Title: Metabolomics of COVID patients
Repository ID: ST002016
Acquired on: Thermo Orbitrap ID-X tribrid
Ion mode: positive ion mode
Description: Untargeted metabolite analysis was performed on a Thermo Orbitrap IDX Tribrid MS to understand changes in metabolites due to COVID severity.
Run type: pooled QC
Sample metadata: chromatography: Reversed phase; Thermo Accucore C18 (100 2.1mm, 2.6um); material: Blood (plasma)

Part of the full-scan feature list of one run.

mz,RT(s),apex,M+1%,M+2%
147.0764,696,1.6e5,-,-
391.2842,696,1.4e6,-,-
223.0941,696,2.4e5,-,-
70.9807,697,1.6e6,-,-
120.1020,697,1.1e6,-,-
280.6549,697,9.2e5,23,-
292.6549,697,6.4e5,43,-
88.9528,697,4.3e5,-,-
272.6662,697,2.1e5,-,-
144.9921,697,2.0e5,-,-
393.2974,698,1.9e5,-,-
163.0390,698,1.6e5,-,-
128.0707,698,1.1e6,-,-
88.9912,698,2.0e5,-,-
258.9948,699,2.2e5,-,-
116.9482,700,9.4e5,-,-
411.7697,700,2.1e5,-,-
216.9112,700,1.8e5,-,-
370.2565,700,1.8e5,-,-
131.9615,701,1.9e5,-,-
101.0963,701,8.8e5,-,-
409.2925,701,1.7e5,-,-
130.9653,702,1.6e5,-,-
232.9856,703,1.6e5,-,-
139.0754,703,1.5e5,-,-
446.8008,704,2.1e5,-,-
440.1480,704,2.0e5,-,-
294.6439,704,1.8e5,-,-
275.6332,705,3.7e5,-,-
100.0759,705,3.7e5,-,-
283.6601,705,3.4e5,-,-
580.2919,705,2.4e5,-,-
269.6622,705,2.0e5,-,-
432.7946,705,1.9e5,81,-
173.5351,706,2.0e5,-,-
277.1351,706,4.7e5,-,-
309.6232,706,2.8e5,-,-
278.1326,706,2.0e5,-,-
507.3244,707,1.8e6,70,-
259.6581,707,1.6e6,31,-
106.9639,707,8.7e5,-,-
524.2996,707,7.8e5,61,-
285.6386,707,6.4e5,25,-
384.6894,707,3.5e5,32,-
478.3280,707,2.7e5,-,-
991.6711,707,2.1e5,-,-
517.3095,707,1.8e5,-,-
275.6713,707,1.9e6,34,-
101.0963,707,9.8e5,-,-
277.6688,707,8.0e5,37,-
124.0846,707,2.4e5,-,-
534.2956,707,2.4e5,-,-
526.3038,707,2.3e5,-,-
124.0861,707,1.9e5,-,-
276.6334,708,1.4e6,-,-
268.6635,708,1.4e6,34,-
286.6364,708,3.6e5,-,-
297.6631,708,1.6e5,-,-
277.1540,709,1.0e6,-,-
106.9639,709,9.1e5,-,-
104.1071,709,4.2e5,-,-
285.6753,709,4.0e5,-,-
260.6567,709,2.8e5,-,-
277.6311,709,6.8e5,-,-
169.0857,709,2.0e5,-,-
528.3209,710,9.9e5,48,-
269.6434,710,3.4e5,-,-
290.6390,710,1.8e5,-,-
291.6184,710,1.5e5,-,-
564.3147,710,1.4e5,-,-
73.0650,711,9.0e5,-,-
199.1806,711,2.4e5,-,-
544.3374,711,1.3e6,29,-
289.6601,711,3.4e5,-,-
520.8336,711,2.5e5,-,-
537.3080,711,2.0e5,55,-
439.8023,711,1.5e5,-,-
272.6661,712,8.6e5,43,-
84.0446,712,1.8e5,-,-
273.6647,712,1.6e5,-,-
289.6413,712,3.7e5,36,-
104.9482,713,5.4e5,-,-
281.6714,713,3.0e5,-,-
73.0650,714,9.5e5,-,-
70.9806,715,1.1e6,-,-
120.1020,715,1.2e6,-,-
91.9566,717,1.8e5,-,-
101.0962,718,1.1e6,-,-
70.9806,718,9.9e5,-,-
390.0747,718,2.2e5,-,-
141.0910,718,1.6e5,-,-
480.3448,721,7.1e5,27,-
105.0398,721,6.8e5,-,-
259.6494,721,1.9e5,-,-
101.0098,721,1.8e5,-,-
120.1020,722,1.3e6,-,-
73.0650,722,9.3e5,-,-
183.1015,722,1.9e5,-,-
395.2951,722,1.6e5,-,-
238.0789,723,1.7e5,-,-
101.0962,723,1.0e6,-,-
120.1020,725,1.4e6,-,-
106.9639,725,9.6e5,-,-
253.1047,725,3.6e5,-,-
169.0859,725,3.6e5,-,-
183.1015,725,2.0e5,-,-
425.2145,725,1.5e5,-,-
105.0398,726,7.2e5,-,-
323.2259,727,4.9e5,18,-
373.2246,727,4.2e5,-,-
355.2519,727,3.6e5,22,-
341.1985,727,2.7e5,-,-
389.3112,727,2.3e5,-,-
337.1624,727,2.1e5,-,-
339.2744,727,1.6e5,-,-
317.1208,727,1.5e5,-,-
237.0793,727,1.2e6,8,-
70.9806,727,8.8e5,-,-
369.2312,727,7.1e5,23,-
371.3006,727,6.9e5,27,19
185.1148,727,3.6e5,-,-
354.3367,727,2.9e5,-,-
293.1361,727,2.2e5,-,-
375.2202,727,1.8e5,-,-
353.1571,727,1.6e5,-,-
101.0963,728,1.0e6,-,-
385.2799,728,1.6e5,-,-
302.1445,728,1.6e5,-,-
371.1012,728,1.6e5,-,-
341.2363,728,1.5e5,-,-
211.0941,729,5.0e5,-,-
325.1623,729,3.0e5,-,-
283.1154,729,2.8e5,-,-
249.1096,729,1.7e5,-,-
274.6550,729,1.5e5,-,-
253.1411,729,3.0e5,-,-
106.0864,729,2.9e5,-,-
340.3575,729,1.7e5,-,-
337.2351,729,1.6e5,-,-
211.1328,729,1.5e5,-,-
510.3556,730,8.1e5,30,-
239.1254,730,3.0e5,-,-
281.1361,730,2.3e5,-,-
261.1309,730,1.5e5,-,-
84.9611,730,2.7e5,-,-
309.1310,730,2.0e5,-,-
106.9639,732,1.1e6,-,-
223.0941,732,4.4e5,-,-
131.0856,732,2.3e5,-,-
120.1020,732,1.8e6,-,-
116.9482,732,9.3e5,-,-
257.0621,732,1.6e5,-,-
181.0835,733,5.0e5,-,-
183.1015,733,1.8e5,-,-
101.0963,734,1.1e6,-,-
387.3469,734,2.6e5,40,-
401.3413,734,2.4e5,-,-
241.1047,734,1.9e5,-,-
369.3361,734,1.6e5,-,-
120.1020,734,1.4e6,-,-
419.3155,734,8.8e5,-,-
441.2975,735,1.3e6,34,-
478.3891,735,7.6e5,33,-
88.9534,735,4.7e5,-,-
383.2040,735,2.0e5,-,-
420.3189,736,2.9e5,-,-
312.3262,736,2.0e5,-,-
339.1778,736,1.5e5,-,-
383.3309,739,1.7e5,-,-
209.1148,739,1.7e5,-,-
153.0910,739,1.6e5,-,-
382.0858,739,1.6e5,66,-
183.1015,739,1.7e5,-,-
277.1411,740,1.5e5,-,-
87.0293,740,2.4e5,-,-
339.1414,740,2.0e5,-,-
260.6573,740,1.9e5,-,-
88.1123,740,1.7e5,-,-
136.9542,741,1.3e6,-,-
70.9806,741,1.1e6,-,-
482.3605,741,9.1e5,23,-
508.3762,741,5.2e5,23,-
285.1310,741,3.2e5,-,-
155.1066,741,2.4e5,-,-
307.1518,741,1.6e5,-,-
103.0061,742,1.6e6,-,-
257.0744,742,5.7e5,-,-
102.1279,742,3.4e5,-,-
313.9569,742,2.0e5,-,-
102.0093,742,1.6e6,-,-
116.9482,742,1.0e6,-,-
247.0925,742,3.8e5,-,-
84.9610,742,3.4e5,-,-
109.0649,742,1.7e5,-,-
143.9590,742,1.7e5,-,-
237.1098,743,7.4e5,-,-
120.1020,744,1.4e6,-,-
70.9806,744,1.0e6,-,-
183.1015,744,1.8e5,-,-
273.6651,744,1.5e5,-,-
